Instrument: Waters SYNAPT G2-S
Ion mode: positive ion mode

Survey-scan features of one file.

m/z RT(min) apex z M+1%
151.075 3.38 5.7e2 - -
286.037 3.38 5.6e2 - -
333.149 3.38 5.0e2 - -
244.049 3.38 4.8e2 - -
179.048 3.38 4.6e2 - -
167.106 3.38 4.2e2 - -
254.149 3.40 1.9e3 - -
189.124 3.40 1.8e3 - -
304.047 3.40 1.4e3 - -
275.090 3.40 1.3e3 - -
231.134 3.40 1.3e3 - -
156.102 3.40 1.3e3 - -
129.055 3.40 1.2e3 - -
261.145 3.40 1.1e3 - -
121.028 3.40 1.0e3 - -
158.060 3.40 1.0e3 - -
130.050 3.40 9.9e2 - -
280.135 3.40 9.3e2 - -
136.076 3.40 8.3e2 - -
215.139 3.40 7.8e2 - -
241.085 3.40 7.4e2 - -
176.071 3.40 7.0e2 - -
194.066 3.40 6.6e2 - -
258.043 3.40 6.4e2 - -
116.034 3.40 6.2e2 - -
272.123 3.40 6.0e2 - -
105.070 3.40 5.9e2 - -
364.138 3.40 5.9e2 - -
191.143 3.40 5.9e2 - -
247.108 3.40 5.7e2 - -
173.097 3.40 5.6e2 - -
193.158 3.40 5.4e2 - -
190.086 3.40 5.3e2 - -
174.054 3.40 5.2e2 - -
297.156 3.40 5.0e2 - -
130.086 3.40 5.0e2 - -
293.114 3.40 4.6e2 - -
137.023 3.40 4.4e2 - -
294.144 3.40 4.2e2 - -
288.104 3.40 3.7e2 - -
149.060 3.42 1.5e3 - -
123.044 3.42 1.5e3 - -
210.112 3.42 1.4e3 - -
183.043 3.42 1.2e3 - -
149.096 3.42 1.2e3 - -
166.097 3.42 1.2e3 - -
174.091 3.42 1.2e3 - -
207.138 3.42 1.1e3 - -
213.122 3.42 9.9e2 - -
376.091 3.42 8.6e2 - -
140.070 3.42 8.0e2 - -
175.148 3.42 7.4e2 - -
241.155 3.42 6.9e2 - -
192.032 3.42 6.8e2 - -
182.081 3.42 6.7e2 - -
199.075 3.42 6.3e2 - -
206.101 3.42 6.3e2 - -
171.114 3.42 6.2e2 - -
138.091 3.42 6.1e2 - -
153.066 3.42 6.1e2 - -
366.117 3.42 6.1e2 - -
133.064 3.42 6.0e2 - -
197.092 3.42 5.9e2 - -
164.107 3.42 5.5e2 - -
228.051 3.42 5.3e2 - -
223.133 3.42 5.3e2 - -
115.087 3.42 5.3e2 - -
108.044 3.42 4.7e2 - -
315.154 3.42 4.6e2 - -
123.080 3.42 4.6e2 - -
195.101 3.42 4.5e2 - -
190.050 3.42 4.4e2 - -
177.127 3.42 4.3e2 - -
176.037 3.42 4.3e2 - -
122.026 3.42 4.2e2 - -
237.148 3.42 4.2e2 - -
251.127 3.42 4.1e2 - -
119.050 3.42 4.1e2 - -
141.019 3.42 4.0e2 - -
145.050 3.42 3.9e2 - -
239.101 3.42 3.9e2 - -
227.163 3.42 3.9e2 - -
511.051 3.43 2.0e3 1 24
310.128 3.43 2.0e3 1 28
137.060 3.43 1.9e3 - -
125.071 3.43 1.7e3 - -
301.070 3.43 1.6e3 1 22
527.046 3.43 1.5e3 - -
209.128 3.43 1.4e3 - -
269.149 3.43 1.3e3 - -
195.005 3.43 1.3e3 - -
175.108 3.43 1.2e3 - -
195.137 3.43 9.8e2 - -
163.039 3.43 9.5e2 - -
242.012 3.43 9.4e2 - -
157.098 3.43 9.1e2 - -
124.076 3.43 9.0e2 - -
227.102 3.43 8.8e2 - -
107.086 3.43 8.4e2 - -
219.136 3.43 8.4e2 - -
